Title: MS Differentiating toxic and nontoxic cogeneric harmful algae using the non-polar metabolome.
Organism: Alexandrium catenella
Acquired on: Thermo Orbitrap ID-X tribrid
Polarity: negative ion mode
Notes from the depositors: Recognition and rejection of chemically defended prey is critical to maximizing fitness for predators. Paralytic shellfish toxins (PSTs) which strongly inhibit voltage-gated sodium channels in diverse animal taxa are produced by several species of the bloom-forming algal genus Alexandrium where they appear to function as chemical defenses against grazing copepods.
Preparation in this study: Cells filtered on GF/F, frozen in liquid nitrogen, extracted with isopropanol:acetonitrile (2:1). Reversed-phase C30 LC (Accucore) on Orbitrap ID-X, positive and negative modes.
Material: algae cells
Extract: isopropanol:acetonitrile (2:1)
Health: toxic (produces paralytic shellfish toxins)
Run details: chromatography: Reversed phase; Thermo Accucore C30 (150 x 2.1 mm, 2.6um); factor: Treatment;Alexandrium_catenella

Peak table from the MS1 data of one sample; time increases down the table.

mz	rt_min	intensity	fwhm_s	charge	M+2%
221.843	0.10	9.5e4	2	-	-
225.897	0.10	8.9e4	5	-	-
219.846	0.11	1.8e5	16	-	-
217.866	0.11	1.7e5	6	-	-
351.941	0.11	8.7e4	6	-	-
205.840	0.12	3.3e5	11	-	-
215.869	0.12	2.6e5	6	-	-
257.820	0.12	1.6e5	23	-	-
349.944	0.12	1.2e5	8	-	-
339.916	0.12	1.1e5	14	-	-
221.843	0.12	1.1e5	11	-	-
207.837	0.13	3.4e5	8	-	-
341.913	0.13	1.2e5	10	-	-
209.834	0.13	1.1e5	8	-	-
197.808	0.14	3.4e5	10	-	-
195.811	0.15	2.5e5	10	-	-
199.805	0.16	1.7e5	9	-	-
173.926	0.17	1.6e5	13	-	-
168.836	0.35	1.5e5	29	-	-
172.830	0.40	1.3e5	35	1	-
212.911	0.61	1.5e5	11	-	-
212.911	0.67	1.8e5	3	-	-
341.913	0.69	4.9e5	2	-	-
339.916	0.69	4.8e5	2	-	-
163.897	0.69	2.7e5	11	-	-
219.846	0.69	2.3e5	2	-	-
297.869	0.69	1.7e5	2	-	-
299.866	0.69	1.7e5	2	-	-
221.843	0.69	1.6e5	2	-	-
165.894	0.69	9.0e4	7	-	-
157.863	0.70	5.3e5	2	-	-
209.834	0.70	3.5e5	2	-	-
154.869	0.70	3.3e5	2	-	-
156.866	0.70	2.6e5	2	-	-
196.911	0.71	5.0e5	3	-	-
283.130	0.71	4.5e5	2	-	-
159.979	0.71	4.3e5	3	-	-
345.130	0.71	2.6e5	2	-	-
173.030	0.71	1.6e5	3	-	-
295.119	0.71	1.1e5	3	-	-
243.099	0.71	1.0e5	13	-	-
340.946	0.72	3.4e5	3	1	30
216.981	0.72	3.2e5	10	-	-
408.934	0.72	2.7e5	3	-	-
284.925	0.72	2.5e5	3	-	-
294.953	0.72	2.0e5	3	-	-
310.070	0.72	1.5e5	2	-	-
286.922	0.72	1.2e5	3	-	-
394.079	0.72	1.0e5	12	-	-
713.474	0.73	4.2e5	3	1	32
388.876	0.73	4.0e5	8	1	100
398.905	0.73	4.0e5	3	1	51
274.896	0.73	3.7e5	8	1	76
332.854	0.73	2.6e5	4	-	-
438.803	0.73	2.5e5	7	-	-
237.044	0.73	2.4e5	3	-	-
456.864	0.73	2.4e5	3	-	-
342.883	0.73	2.2e5	5	-	-
458.861	0.73	2.0e5	5	-	-
506.792	0.73	1.9e5	7	-	-
150.947	0.73	1.7e5	11	-	-
352.912	0.73	1.5e5	9	-	-
344.880	0.73	1.5e5	3	-	-
208.906	0.73	1.4e5	10	-	-
466.893	0.73	1.4e5	3	-	-
360.847	0.73	1.3e5	8	-	-
402.839	0.73	1.3e5	6	-	-
572.841	0.73	1.2e5	2	-	-
570.843	0.73	1.1e5	2	-	-
522.915	0.73	1.1e5	2	-	-
274.964	0.73	1.1e5	3	-	-
351.075	0.73	1.1e5	2	-	-
264.932	0.73	1.0e5	4	-	-
468.890	0.73	1.0e5	3	-	-
291.947	0.73	9.5e4	7	-	-
445.899	0.73	9.3e4	4	-	-
580.872	0.73	9.3e4	3	-	-
152.944	0.73	8.8e4	3	-	-
456.925	0.73	8.7e4	3	-	-
524.852	0.73	8.6e4	2	-	-
447.896	0.73	8.5e4	2	-	-
320.889	0.74	3.8e5	9	1	-
266.865	0.74	3.7e5	7	1	-
380.844	0.74	3.6e5	7	1	41
448.832	0.74	3.5e5	6	1	43
367.882	0.74	3.4e5	9	-	-
322.825	0.74	3.2e5	5	-	-
206.908	0.74	2.8e5	7	-	-
378.847	0.74	2.8e5	7	1	-
446.835	0.74	2.4e5	7	-	-
390.813	0.74	1.6e5	6	-	-
436.806	0.74	1.5e5	8	-	-
496.823	0.74	1.4e5	7	-	-
484.797	0.74	1.4e5	7	-	-
516.821	0.74	1.3e5	4	-	-
560.875	0.74	1.2e5	3	-	-
448.893	0.74	1.1e5	2	-	-
508.789	0.74	1.1e5	6	-	-
495.827	0.74	9.9e4	7	-	-
450.769	0.74	9.8e4	6	-	-
400.842	0.74	8.6e4	4	-	-
369.879	0.75	3.5e5	8	-	-
264.868	0.75	3.5e5	7	-	-
472.831	0.75	3.3e5	7	1	-
254.906	0.75	2.6e5	8	-	-
334.851	0.75	2.4e5	7	-	-
382.781	0.75	2.0e5	5	-	-
428.775	0.75	1.8e5	7	-	-
394.807	0.75	1.7e5	4	-	-
462.802	0.75	1.7e5	6	-	-
440.801	0.75	1.5e5	7	-	-
430.772	0.75	1.4e5	3	-	-
514.823	0.75	1.3e5	6	-	-
336.849	0.75	1.2e5	6	-	-
370.816	0.75	1.1e5	6	-	-
430.712	0.75	1.0e5	4	-	-
496.763	0.75	1.0e5	3	-	-
564.749	0.75	9.8e4	3	-	-
437.867	0.75	9.1e4	9	-	-
348.821	0.75	9.1e4	2	-	-
476.826	0.75	8.7e4	5	-	-
486.794	0.75	8.6e4	6	-	-
266.804	0.76	4.7e5	5	-	-
324.823	0.76	4.4e5	7	1	58
314.794	0.76	3.4e5	6	-	-
328.756	0.76	2.8e5	5	-	-
316.791	0.76	2.5e5	6	-	-
480.639	0.76	1.9e5	4	-	-
226.809	0.76	1.8e5	5	-	-
502.633	0.76	1.7e5	3	-	-
384.778	0.76	1.6e5	4	-	-
152.884	0.76	1.6e5	5	-	-
478.642	0.76	1.5e5	4	-	-
324.762	0.76	1.5e5	4	-	-
482.636	0.76	1.4e5	3	-	-
504.631	0.76	1.3e5	2	-	-
440.740	0.76	1.3e5	4	-	-
258.833	0.76	1.2e5	6	-	-
246.807	0.76	1.2e5	5	-	-
500.636	0.76	1.2e5	3	-	-
490.668	0.76	1.2e5	4	-	-
212.839	0.76	1.1e5	6	-	-
382.721	0.76	1.0e5	3	-	-
460.641	0.76	1.0e5	4	-	-
576.558	0.76	1.0e5	4	-	-
374.749	0.76	9.9e4	4	-	-
524.695	0.76	9.2e4	4	-	-
267.926	0.76	9.2e4	8	-	-
220.932	0.76	9.1e4	10	-	-
357.853	0.76	8.4e4	7	-	-
326.759	0.76	3.3e5	4	-	-
208.845	0.76	2.9e5	3	-	-
386.715	0.76	2.6e5	4	-	-
364.721	0.76	2.4e5	4	-	-
538.598	0.76	2.3e5	2	-	-
442.677	0.76	2.2e5	3	-	-
272.796	0.76	2.2e5	5	-	-
282.771	0.76	2.0e5	3	-	-
444.674	0.76	2.0e5	4	-	-
384.718	0.76	1.8e5	4	-	-
284.768	0.76	1.7e5	4	-	-
420.682	0.76	1.7e5	3	-	-
388.712	0.76	1.6e5	3	-	-
254.839	0.76	1.6e5	6	-	-
422.680	0.76	1.6e5	4	-	-
458.644	0.76	1.6e5	4	-	-
362.723	0.76	1.5e5	5	-	-
304.765	0.76	1.5e5	4	-	-
154.970	0.76	1.5e5	6	-	-
536.601	0.76	1.5e5	3	-	-
424.677	0.76	1.5e5	4	-	-
380.784	0.76	1.3e5	5	-	-
562.587	0.76	1.3e5	4	-	-
446.671	0.76	1.3e5	3	-	-
574.560	0.76	1.3e5	3	-	-
286.765	0.76	1.3e5	3	-	-
432.709	0.76	1.3e5	5	-	-
283.915	0.76	1.2e5	6	-	-
366.718	0.76	1.2e5	3	-	-
456.647	0.76	1.1e5	4	-	-
280.774	0.76	1.1e5	3	-	-
302.768	0.76	1.1e5	4	-	-
372.752	0.76	1.0e5	4	-	-
516.603	0.76	9.9e4	3	-	-
318.788	0.76	9.9e4	5	-	-
485.858	0.76	9.3e4	7	-	-
393.901	0.76	8.8e4	4	-	-
420.743	0.76	8.5e4	6	-	-
328.817	0.76	8.4e4	4	-	-
498.760	0.76	8.3e4	5	-	-
253.905	0.77	4.3e5	7	-	-
182.930	0.77	3.6e5	7	-	-
224.812	0.77	3.0e5	4	-	-
289.949	0.77	2.6e5	7	1	-
392.810	0.77	2.4e5	6	-	-
210.842	0.77	2.3e5	5	-	-
312.797	0.77	2.2e5	5	-	-
540.595	0.77	2.2e5	2	-	-
173.435	0.77	2.1e5	8	-	-
288.820	0.77	2.0e5	4	-	-
